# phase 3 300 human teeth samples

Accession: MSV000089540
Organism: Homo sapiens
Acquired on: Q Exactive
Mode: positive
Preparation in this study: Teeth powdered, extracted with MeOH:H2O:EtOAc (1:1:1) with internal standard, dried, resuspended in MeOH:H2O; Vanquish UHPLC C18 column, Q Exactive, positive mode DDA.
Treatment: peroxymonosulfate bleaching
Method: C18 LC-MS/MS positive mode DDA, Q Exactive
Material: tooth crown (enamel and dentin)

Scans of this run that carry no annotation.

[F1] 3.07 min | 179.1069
strong	137.0966,179.1053
weak	70.0656,73.0289,84.0808,91.0544,93.0698,95.0494,95.0856,105.0335,105.0699,119.0858,121.0655,121.1014,133.1017,134.0964,136.0889,138.0915,161.0962

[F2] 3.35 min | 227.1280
strong	109.0650,113.0600,121.1014,123.0806,149.0710,149.0963,169.0860,191.1074
weak	57.0340,81.0701,93.0702,95.0856,97.0648,99.0804,107.0856,111.0441,111.0804,119.0856,123.1169,125.0597,125.0964,135.0806,139.0757,139.1123,141.0913,145.1013,151.0752,163.1121,167.1069,181.1224,209.1163

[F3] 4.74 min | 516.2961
strong	310.1564
weak	97.0223,123.0806,137.0583,153.0916,239.1066,253.1229,267.1015,283.1327,309.1481,311.1596,328.1669,408.2443

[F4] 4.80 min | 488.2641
strong	310.1567
weak	87.0092,97.0647,123.0807,156.8201,175.0758,179.0708,190.2326,239.1070,253.1220,267.1026,267.1319,268.1068,280.7476,281.1172,283.1338,284.1372,295.1335,309.1517,311.1597,337.1794,365.1733,417.2064,435.2158

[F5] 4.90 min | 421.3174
strong	377.2630,378.2657
weak	123.0806,294.1891,303.1893,376.2596,379.2676

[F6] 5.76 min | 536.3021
strong	257.0811
weak	177.0914,239.0703,258.0841,299.0925,299.1275,300.1319,341.1383

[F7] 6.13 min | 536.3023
strong	293.1175,334.1561,335.1644,401.2475
weak	65.0740,71.0496,95.0855,123.0807,224.9827,274.1385,275.1058,281.7916,289.1586,292.1103,294.1207,307.2644,317.1514,318.1577,333.1476,336.1689,359.2014,360.2097,362.1857,377.2108,386.2258,402.2517,429.2449,447.2535

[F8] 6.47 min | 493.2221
strong	422.1725,423.1806,424.1841
weak	70.8768,71.0495,95.0851,108.9675,249.1712,381.1323,394.1413,395.1462,407.1504

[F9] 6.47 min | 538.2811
strong	422.1727,423.1810
weak	54.9225,71.0543,97.0649,119.9161,135.8483,153.0230,274.8783,424.1852

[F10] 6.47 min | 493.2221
strong	423.1802,424.1841
weak	71.0495,75.0821,107.9666,124.0464,134.0039,327.1569,381.1323,382.1375,394.1421,395.1466,396.1532,405.1740,408.1530,422.1719,425.1824

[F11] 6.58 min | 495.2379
strong	312.1680,315.1229,330.1465
weak	67.0546,79.9578,90.1097,97.0650,105.8611,111.0807,123.0815,165.0911,311.1652,313.1717,316.1274,327.1602,329.1390,331.1526,420.2756,451.2096,461.5166,471.3276,495.2396

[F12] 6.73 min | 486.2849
strong	177.0914,193.0865,219.1382,247.1332
weak	83.0859,89.0598,97.0652,110.9393,123.0812,125.0600,130.1456,133.0864,133.1018,178.0809,178.0950,184.1015,191.1068,204.1128,220.1414,248.1367,261.1494,289.1439,319.1555,352.2577,464.6743
